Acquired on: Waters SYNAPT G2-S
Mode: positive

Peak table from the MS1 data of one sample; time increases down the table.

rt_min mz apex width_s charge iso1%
4.12 493.350 2.6e3 34 - -
4.12 256.263 2.1e3 19 - -
4.15 836.087 4.5e3 128 - -
4.15 443.304 3.9e3 172 - -
4.15 521.330 3.3e3 10 - -
4.15 283.282 2.7e3 117 - -
4.15 858.602 2.2e3 8 - -
4.19 792.061 1.0e4 110 - -
4.19 217.018 6.2e3 130 - -
4.19 640.536 5.3e3 105 - -
4.19 969.651 3.8e3 102 - -
4.19 536.612 3.8e3 40 - -
4.19 684.480 3.5e3 100 - -
4.19 833.638 3.0e3 132 - -
4.19 385.235 2.7e3 90 - -
4.19 909.649 2.6e3 19 - -
4.22 739.568 6.8e3 121 - -
4.22 607.443 5.9e3 104 - -
4.22 656.541 5.8e3 93 - -
4.22 591.436 4.7e3 111 - -
4.22 614.409 2.6e3 71 - -
4.22 687.201 2.2e3 21 - -
4.25 535.470 4.7e3 79 - -
4.25 685.567 3.7e3 104 - -
4.25 529.372 3.7e3 262 - -
4.25 575.465 3.6e3 112 - -
4.25 433.331 3.0e3 138 - -
4.25 797.577 3.0e3 56 - -
4.25 706.487 3.0e3 96 - -
4.25 662.462 3.0e3 67 - -
4.25 365.277 2.7e3 156 - -
4.25 547.337 2.7e3 8 - -
4.25 759.570 2.6e3 23 - -
4.25 314.278 2.2e3 17 - -
4.29 519.390 6.8e3 90 - -
4.29 688.449 6.3e3 202 - -
4.29 729.591 4.6e3 107 - -
4.29 596.510 4.6e3 141 - -
4.29 483.373 4.4e3 110 - -
4.29 533.385 2.6e3 25 - -
